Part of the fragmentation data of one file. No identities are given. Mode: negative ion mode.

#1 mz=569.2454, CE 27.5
407.1923[100] / 227.1285[27] /
59.0126[22] / 71.0125[19] /
89.0232[16] / 101.0233[10] /
183.1382[9] / 408.1954[9] /
569.2496[7] / 165.1272[6] /
113.0233[5] / 449.2021[5] /
119.0342[5]

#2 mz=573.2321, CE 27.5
375.2023[100] / 59.0126[17] /
89.0232[10] / 71.0126[9] /
376.2034[8] / 61.9871[6] /
101.0231[6] / 113.0232[6]

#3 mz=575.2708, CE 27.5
89.0232[100] / 88.9868[48] /
88.0029[14] / 60.9918[9] /
59.0125[7] / 61.9871[7] /
87.0073[5] / 148.9088[4] /
510.7392[4]

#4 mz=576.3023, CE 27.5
61.9870[100] / 80.9639[5]

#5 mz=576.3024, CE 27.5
61.9870[100]

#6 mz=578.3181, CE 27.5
61.9871[100] / 80.9639[31] /
94.9797[7] / 225.0063[7] /
164.9855[4]

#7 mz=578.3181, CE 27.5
61.9870[100] / 80.9639[5]

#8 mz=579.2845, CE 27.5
579.2842[100] / 80.9639[73] /
61.9870[21] / 281.2485[20] /
225.0069[17] / 94.9796[16] /
164.9854[12] / 79.9560[10] /
152.9851[8] / 71.0125[7] /
78.9846[7] / 506.3255[7] /
122.9747[6] / 148.9906[5] /
134.9747[4] / 96.9589[4] /
279.2334[4] / 59.0126[3] /
125.0234[3] / 106.9797[3]

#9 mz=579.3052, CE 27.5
61.9870[100]

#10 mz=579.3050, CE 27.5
61.9870[100]

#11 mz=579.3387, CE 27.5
255.2327[100] / 89.0232[54] /
59.0125[50] / 71.0125[49] /
341.1087[40] / 113.0234[28] /
101.0233[26] / 87.0075[22] /
119.0339[21] / 179.0553[20] /
323.0982[16] / 269.2485[15] /
161.0448[10] / 256.2361[10] /
96.9589[9] / 85.0283[8] /
143.0341[7] / 83.0126[7] /
297.2433[5]

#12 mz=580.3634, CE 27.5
281.2485[100] / 61.9871[29] /
506.3250[25] / 59.0125[16] /
80.9639[14] / 282.2521[10] /
78.9578[7] / 507.3279[5]

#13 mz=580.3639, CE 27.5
281.2487[100] / 506.3252[55] /
78.9578[29] / 59.0126[19] /
282.2521[10] / 224.0689[9] /
61.9871[8] / 507.3283[7] /
96.9589[7] / 152.9951[6] /
196.8945[5]

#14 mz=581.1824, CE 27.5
78.9578[100] / 581.1826[55] /
196.8942[52] / 96.9589[38] /
179.8915[36] / 115.9198[32] /
236.9258[27] / 116.9274[25] /
180.8997[25] / 152.9950[24] /
281.2484[15] / 99.9246[11] /
171.0053[10] / 235.9177[10] /
282.2520[8] / 310.9633[7] /
172.9538[7] / 506.3234[7] /
563.1715[6] / 59.0125[6] /
473.1411[6] / 507.3289[6] /
255.2344[6] / 252.9210[6] /
178.8834[5] / 545.1618[5] /
490.1430[5] / 481.2570[4] /
533.1594[4] / 181.9067[4] /
278.9366[4]

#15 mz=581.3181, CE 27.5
581.3178[100] / 449.2757[26] /
287.2229[21] / 61.9871[19] /
71.0126[12] / 59.0125[10] /
101.0234[6] / 73.0282[5] /
85.0283[5] / 431.2653[5] /
89.0230[4] / 450.2783[3] /
72.9919[3] / 83.0127[3] /
87.0077[2] / 99.0077[2] /
113.0231[2] / 288.2260[2] /
57.0333[2] / 125.0230[2] /
69.0333[1] / 269.2116[1]

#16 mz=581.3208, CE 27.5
61.9870[100]

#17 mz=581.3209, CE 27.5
61.9870[100]

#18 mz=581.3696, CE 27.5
59.0125[100]

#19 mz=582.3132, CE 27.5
61.9870[100]

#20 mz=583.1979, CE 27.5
78.9578[100] / 583.1981[73] /
196.8942[50] / 115.9196[37] /
152.9950[33] / 179.8915[28] /
116.9274[28] / 180.8996[20] /
236.9261[20] / 99.9246[10] /
255.2328[10] / 492.1580[8] /
475.1545[8] / 235.9182[8] /
172.9539[7] / 171.0059[6] /
96.9685[5] / 535.1766[5] /
150.9793[5] / 178.8835[5] /
547.1796[5]

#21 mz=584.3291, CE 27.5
61.9871[100] / 165.0550[5] /
150.0316[5]

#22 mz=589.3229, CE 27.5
75.0075[100]

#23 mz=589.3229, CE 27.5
75.0075[100]

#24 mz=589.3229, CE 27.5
293.2122[100] / 61.9870[37] /
253.0927[29] / 59.0125[25] /
275.2016[14] / 294.2153[11] /
183.1382[8] / 71.0125[6] /
101.0231[6] / 235.1699[6] /
89.0232[5]

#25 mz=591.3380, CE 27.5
75.0075[100] / 96.9589[9]

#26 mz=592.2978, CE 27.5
61.9871[100]

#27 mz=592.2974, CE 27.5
61.9870[100]

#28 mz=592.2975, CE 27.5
61.9870[100] / 121.0285[5]

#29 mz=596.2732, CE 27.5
109.0158[100] / 333.1933[84] /
244.0614[55] / 186.1241[48] /
578.2616[46] / 315.1825[29] /
61.9870[17] / 129.1023[14] /
167.0564[11] / 73.0394[11] /
224.1272[10] / 96.0079[9] /
579.2620[9] / 334.1968[9] /
241.1344[7] / 146.0605[6] /
258.1608[5] / 59.0125[5] /
110.0190[5] / 387.1437[5] /
168.1132[5] / 151.0392[4] /
121.0283[4] / 200.0709[4] /
169.0970[4]

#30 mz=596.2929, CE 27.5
61.9870[100]

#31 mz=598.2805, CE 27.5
272.0891[100] / 143.0453[90] /
128.0343[63] / 254.0783[56] /
598.2791[29] / 179.0457[25] /
74.0235[24] / 99.0553[21] /
210.0877[20] / 58.0285[12] /
86.0235[12] / 146.0452[11] /
100.0392[10] / 61.9869[8] /
167.0816[7] / 135.0553[7] /
87.0553[6] / 306.0770[5] /
59.0125[5] / 82.0286[5] /
291.1962[5] / 102.0547[4] /
101.0710[4] / 145.0608[4] /
325.1836[4]

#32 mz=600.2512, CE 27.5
61.9870[100]

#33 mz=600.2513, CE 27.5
61.9870[100]

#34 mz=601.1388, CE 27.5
96.9684[100] / 78.9578[51] /
259.0219[11] / 601.1381[6]

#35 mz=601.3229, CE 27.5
277.2171[100] / 59.0125[63] /
89.0231[59] / 71.0125[56] /
341.1087[42] / 113.0233[27] /
101.0232[27] / 119.0339[21] /
179.0553[19] / 87.0075[15] /
323.0982[14] / 278.2205[10] /
85.0282[9] / 161.0446[9] /
143.0339[9] / 291.2328[7] /
83.0126[5] / 319.2275[4]

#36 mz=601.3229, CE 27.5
277.2171[100] / 87.0075[58] /
71.0125[57] / 341.1088[52] /
89.0232[45] / 59.0125[44] /
113.0233[36] / 101.0232[31] /
291.2330[24] / 179.0553[19] /
323.0981[15] / 119.0339[15] /
85.0283[15] / 83.0126[13] /
161.0447[13] / 143.0340[11] /
73.0281[10] / 278.2203[9] /
319.2275[8] / 141.0184[5] /
95.0127[4]

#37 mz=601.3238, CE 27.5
87.0075[100] / 277.2172[22] /
88.0027[14]

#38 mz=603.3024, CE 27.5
89.0232[100] / 88.9868[18] /
88.0028[9] / 87.0075[7]

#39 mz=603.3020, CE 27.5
89.0232[100] / 88.9868[45] /
88.0028[13] / 60.9918[7] /
87.0077[6]

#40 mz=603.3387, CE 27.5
279.2330[100] / 59.0125[51] /
89.0232[50] / 71.0126[50] /
341.1089[39] / 113.0233[26] /
101.0232[25] / 87.0076[21] /
179.0554[19] / 119.0339[18] /
323.0984[13] / 280.2361[11] /
293.2486[9] / 85.0282[9] /
161.0447[9] / 143.0340[8] /
83.0126[7]

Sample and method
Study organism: Polygonatum cyrtonema
Instrument: Q Exactive
Dataset: Reference metabolome of Polygonatum cyrtonema, several tissues, redundant spectra removed
